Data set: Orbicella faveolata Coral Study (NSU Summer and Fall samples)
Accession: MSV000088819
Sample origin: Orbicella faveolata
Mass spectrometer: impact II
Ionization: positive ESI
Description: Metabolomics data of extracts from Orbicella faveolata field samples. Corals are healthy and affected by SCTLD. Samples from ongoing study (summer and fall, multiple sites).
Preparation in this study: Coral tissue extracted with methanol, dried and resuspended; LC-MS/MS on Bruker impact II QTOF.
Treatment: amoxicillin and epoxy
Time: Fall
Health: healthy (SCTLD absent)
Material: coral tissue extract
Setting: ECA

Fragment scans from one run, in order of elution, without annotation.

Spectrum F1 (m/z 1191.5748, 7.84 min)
+ [<5%]: [382.187]
++ [5-20%]: [155.093,277.118]
+++ [>20%]: [399.213,1191.580]

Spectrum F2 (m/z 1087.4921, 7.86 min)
+ [<5%]: [684.319]
++ [5-20%]: [70.065,404.181,408.211,652.298,680.292]
+++ [>20%]: [249.122,277.118,295.128,362.206,390.201,501.233,793.374,1087.494]

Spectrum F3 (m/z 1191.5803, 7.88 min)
+ [<5%]: [501.231]
++ [5-20%]: [155.092,362.207,382.186]
+++ [>20%]: [399.213,1191.580]

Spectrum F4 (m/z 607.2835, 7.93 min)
+ [<5%]: [277.117]
++ [5-20%]: [155.092]
+++ [>20%]: [110.071,607.282]

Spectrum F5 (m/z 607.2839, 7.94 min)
+ [<5%]: [277.118]
++ [5-20%]: [155.093]
+++ [>20%]: [110.071,607.282]

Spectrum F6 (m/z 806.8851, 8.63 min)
++ [5-20%]: [131.118,362.207,428.157]
+++ [>20%]: [86.096,249.123,277.118,390.201,407.228,798.372]

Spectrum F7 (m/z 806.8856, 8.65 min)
++ [5-20%]: [131.117,362.206,428.156]
+++ [>20%]: [86.096,249.122,277.118,390.202,407.228,798.373]

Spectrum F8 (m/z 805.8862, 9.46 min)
+++ [>20%]: [86.096,249.123,277.118,407.229]

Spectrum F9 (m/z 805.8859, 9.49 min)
++ [5-20%]: [362.206]
+++ [>20%]: [86.096,249.122,277.118,407.230,797.378]

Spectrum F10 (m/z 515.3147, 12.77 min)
+ [<5%]: [513.360]
++ [5-20%]: [146.981,459.247]
+++ [>20%]: [104.107,515.311]

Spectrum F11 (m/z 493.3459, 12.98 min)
+ [<5%]: [196.073,313.275]
++ [5-20%]: [124.999,493.343]
+++ [>20%]: [104.107,116.107,184.073]

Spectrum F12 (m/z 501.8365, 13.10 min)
++ [5-20%]: [146.981,184.072,361.272]
+++ [>20%]: [104.107,445.269]

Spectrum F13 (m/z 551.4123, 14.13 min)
+ [<5%]: [144.101]
+++ [>20%]: [184.073,236.149]

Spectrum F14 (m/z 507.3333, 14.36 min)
++ [5-20%]: [86.096,125.000]
+++ [>20%]: [104.107,184.073]

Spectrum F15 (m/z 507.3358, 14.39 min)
++ [5-20%]: [86.096,125.000]
+++ [>20%]: [104.107,184.073]

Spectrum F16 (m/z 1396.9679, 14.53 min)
++ [5-20%]: [1396.968]
+++ [>20%]: [466.328,931.648]

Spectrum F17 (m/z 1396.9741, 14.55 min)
++ [5-20%]: [1396.972]
+++ [>20%]: [466.328,931.648]

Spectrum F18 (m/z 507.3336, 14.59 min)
++ [5-20%]: [86.096,125.000]
+++ [>20%]: [104.107,184.073]

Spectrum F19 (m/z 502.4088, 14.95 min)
+++ [>20%]: [236.149,361.272,502.408]

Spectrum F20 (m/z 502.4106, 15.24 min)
++ [5-20%]: [361.274]
+++ [>20%]: [236.149,502.410]

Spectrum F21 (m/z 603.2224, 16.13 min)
+ [<5%]: [104.107]
+++ [>20%]: [499.211,527.209,603.223]

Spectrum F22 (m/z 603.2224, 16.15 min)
+ [<5%]: [104.106,484.189]
+++ [>20%]: [498.205,527.209,603.224]

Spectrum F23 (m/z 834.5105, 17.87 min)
+ [<5%]: [341.304,351.215]
++ [5-20%]: [249.184,617.475,649.501,802.483,832.568]
+++ [>20%]: [137.059,184.073,277.179,834.509]

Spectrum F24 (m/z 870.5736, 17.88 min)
+++ [>20%]: [104.107,132.102,184.073,870.571]

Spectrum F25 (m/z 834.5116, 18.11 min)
+ [<5%]: [203.179]
++ [5-20%]: [231.174,341.305,364.211,617.475,649.501,802.483,832.572]
+++ [>20%]: [137.059,184.073,249.184,277.179,834.509]

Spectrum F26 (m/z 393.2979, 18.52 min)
+ [<5%]: [95.086]
++ [5-20%]: [157.101,391.335]
+++ [>20%]: [149.023,393.297]

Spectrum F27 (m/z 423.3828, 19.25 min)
++ [5-20%]: [71.048,83.085]
+++ [>20%]: [97.065,181.122,423.382]

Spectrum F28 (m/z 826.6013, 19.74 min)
++ [5-20%]: [104.107,824.576]
+++ [>20%]: [184.072,826.598]

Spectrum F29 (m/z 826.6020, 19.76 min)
++ [5-20%]: [132.102,824.576]
+++ [>20%]: [104.107,184.073,826.599]

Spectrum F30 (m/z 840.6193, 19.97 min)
+ [<5%]: [86.096]
++ [5-20%]: [132.102,655.562]
+++ [>20%]: [104.107,184.073,840.616]

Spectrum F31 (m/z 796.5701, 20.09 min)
++ [5-20%]: [132.102]
+++ [>20%]: [104.107,184.073,796.570]

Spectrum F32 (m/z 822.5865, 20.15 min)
+++ [>20%]: [104.107,132.102,184.073,820.572,822.587]

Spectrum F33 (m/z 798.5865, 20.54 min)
++ [5-20%]: [796.572]
+++ [>20%]: [104.107,132.102,184.073,798.587]

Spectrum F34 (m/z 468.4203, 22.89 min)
+ [<5%]: [107.086,123.118]
++ [5-20%]: [83.086,97.101]
+++ [>20%]: [468.420]

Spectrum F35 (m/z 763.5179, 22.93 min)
++ [5-20%]: [761.611]
+++ [>20%]: [101.071,184.074]

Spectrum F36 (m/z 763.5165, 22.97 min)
++ [5-20%]: [104.107,760.606]
+++ [>20%]: [101.071,184.074]

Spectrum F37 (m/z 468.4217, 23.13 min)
+ [<5%]: [69.070,109.102]
++ [5-20%]: [83.086,97.101]
+++ [>20%]: [468.420]

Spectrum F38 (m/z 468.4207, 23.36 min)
+ [<5%]: [123.117]
++ [5-20%]: [83.085,97.101]
+++ [>20%]: [468.421]

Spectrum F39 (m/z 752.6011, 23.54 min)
++ [5-20%]: [86.096]
+++ [>20%]: [104.107,184.073,752.603]

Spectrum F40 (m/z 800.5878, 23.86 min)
+ [<5%]: [798.636]
++ [5-20%]: [104.107,800.590]
+++ [>20%]: [184.073]

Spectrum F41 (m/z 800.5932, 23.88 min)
+ [<5%]: [132.102,798.636]
++ [5-20%]: [104.107,800.593]
+++ [>20%]: [184.073]

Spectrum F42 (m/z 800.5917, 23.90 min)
+ [<5%]: [798.634]
++ [5-20%]: [104.107]
+++ [>20%]: [184.073,800.595]

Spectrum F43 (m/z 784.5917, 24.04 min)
++ [5-20%]: [86.096,766.613,784.583]
+++ [>20%]: [184.073,276.269]
